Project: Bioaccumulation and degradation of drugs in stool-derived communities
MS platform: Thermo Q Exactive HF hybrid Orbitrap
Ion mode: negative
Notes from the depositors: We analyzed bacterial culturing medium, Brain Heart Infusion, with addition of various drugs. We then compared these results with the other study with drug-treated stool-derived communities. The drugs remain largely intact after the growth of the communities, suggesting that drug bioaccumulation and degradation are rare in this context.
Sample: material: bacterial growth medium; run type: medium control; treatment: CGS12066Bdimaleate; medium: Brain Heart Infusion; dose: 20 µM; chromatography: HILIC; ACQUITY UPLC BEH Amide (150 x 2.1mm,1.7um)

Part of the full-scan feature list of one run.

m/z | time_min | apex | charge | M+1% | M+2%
180.981 | 2.81 | 4.9e5 | - | - | -
399.054 | 2.81 | 4.5e5 | - | - | -
182.996 | 2.81 | 4.2e5 | - | - | -
445.194 | 2.81 | 3.4e5 | - | - | -
325.053 | 2.81 | 3.3e5 | - | - | -
211.001 | 2.81 | 2.5e5 | - | - | -
268.050 | 2.81 | 2.0e5 | - | - | -
396.189 | 2.81 | 1.7e5 | - | - | -
364.118 | 2.81 | 1.6e5 | - | - | -
87.008 | 2.82 | 1.2e6 | - | - | -
191.029 | 2.82 | 1.1e6 | - | - | -
403.149 | 2.82 | 9.9e5 | - | - | -
546.735 | 2.82 | 7.2e5 | - | - | -
389.168 | 2.82 | 7.2e5 | - | - | -
193.035 | 2.82 | 7.0e5 | - | - | -
297.086 | 2.82 | 6.4e5 | - | - | -
88.987 | 2.82 | 6.3e5 | - | - | -
586.285 | 2.82 | 5.7e5 | - | - | -
85.028 | 2.82 | 5.5e5 | - | - | -
604.248 | 2.82 | 5.5e5 | - | - | -
295.094 | 2.82 | 4.9e5 | - | - | -
95.024 | 2.82 | 4.7e5 | - | - | -
502.216 | 2.82 | 4.6e5 | - | - | -
132.042 | 2.82 | 3.2e5 | - | - | -
658.306 | 2.82 | 2.9e5 | - | - | -
573.253 | 2.82 | 2.5e5 | - | - | -
306.083 | 2.82 | 2.4e5 | - | - | -
261.073 | 2.82 | 2.0e5 | - | - | -
546.243 | 2.82 | 2.0e5 | - | - | -
185.006 | 2.82 | 2.0e5 | - | - | -
314.099 | 2.82 | 1.7e5 | - | - | -
245.971 | 2.82 | 1.6e6 | - | - | -
147.042 | 2.82 | 1.5e6 | - | - | -
220.082 | 2.82 | 1.4e6 | - | - | -
138.984 | 2.82 | 1.3e6 | - | - | -
191.010 | 2.82 | 1.1e6 | - | - | -
293.099 | 2.82 | 1.1e6 | - | - | -
183.970 | 2.82 | 9.6e5 | - | - | -
191.033 | 2.82 | 9.2e5 | - | - | -
129.019 | 2.82 | 8.8e5 | - | - | -
246.109 | 2.82 | 8.5e5 | - | - | -
195.992 | 2.82 | 7.5e5 | - | - | -
146.542 | 2.82 | 7.0e5 | - | - | -
145.551 | 2.82 | 6.6e5 | - | - | -
315.081 | 2.82 | 6.5e5 | - | - | -
191.003 | 2.82 | 6.1e5 | - | - | -
383.115 | 2.82 | 5.9e5 | - | - | -
629.310 | 2.82 | 5.9e5 | 1 | 34 | -
279.018 | 2.82 | 5.4e5 | - | - | -
329.220 | 2.82 | 5.1e5 | - | - | -
393.994 | 2.82 | 4.5e5 | - | - | -
201.981 | 2.82 | 4.4e5 | - | - | -
345.050 | 2.82 | 4.2e5 | - | - | -
160.061 | 2.82 | 4.0e5 | - | - | -
365.157 | 2.82 | 3.5e5 | - | - | -
61.987 | 2.82 | 3.3e5 | - | - | -
303.963 | 2.82 | 3.3e5 | - | - | -
94.994 | 2.82 | 2.6e5 | - | - | -
357.226 | 2.82 | 2.6e5 | - | - | -
419.131 | 2.82 | 2.5e5 | - | - | -
148.061 | 2.82 | 2.5e5 | - | - | -
382.174 | 2.82 | 2.4e5 | - | - | -
286.974 | 2.82 | 1.5e5 | - | - | -
273.073 | 2.82 | 1.3e5 | - | - | -
280.104 | 2.83 | 1.4e6 | 1 | 13 | -
374.168 | 2.83 | 7.2e5 | - | - | -
345.142 | 2.83 | 4.4e5 | - | - | -
676.307 | 2.83 | 3.3e5 | - | - | -
260.039 | 2.83 | 2.8e5 | - | - | -
328.152 | 2.83 | 2.3e5 | - | - | -
262.093 | 2.83 | 1.5e5 | - | - | -
239.077 | 2.83 | 1.2e6 | - | - | -
417.163 | 2.83 | 8.7e5 | - | - | -
602.196 | 2.83 | 4.3e5 | - | - | -
205.976 | 2.83 | 3.8e5 | - | - | -
289.068 | 2.83 | 3.5e5 | - | - | -
337.126 | 2.83 | 3.4e5 | - | - | -
443.080 | 2.83 | 3.1e5 | - | - | -
278.124 | 2.83 | 3.0e5 | - | - | -
318.131 | 2.84 | 1.5e6 | - | - | -
174.088 | 2.84 | 1.2e6 | - | - | -
393.152 | 2.84 | 9.1e5 | - | - | -
202.083 | 2.84 | 7.1e5 | - | - | -
343.210 | 2.84 | 5.9e5 | - | - | -
456.211 | 2.84 | 5.8e5 | - | - | -
179.997 | 2.84 | 2.2e5 | - | - | -
416.179 | 2.84 | 1.7e5 | - | - | -
201.124 | 2.84 | 1.4e5 | - | - | -
308.099 | 2.85 | 6.2e5 | - | - | -
293.049 | 2.85 | 5.5e5 | - | - | -
324.168 | 2.85 | 3.8e5 | - | - | -
523.325 | 2.86 | 1.1e6 | 1 | 32 | -
315.204 | 2.86 | 9.4e5 | 1 | 14 | -
171.006 | 2.86 | 8.1e5 | - | - | -
559.199 | 2.86 | 5.2e5 | - | - | -
701.275 | 2.86 | 4.3e5 | - | - | -
235.076 | 2.86 | 3.7e5 | - | - | -
537.168 | 2.86 | 2.8e5 | - | - | -
343.235 | 2.86 | 2.4e5 | - | - | -
504.232 | 2.86 | 2.3e5 | - | - | -
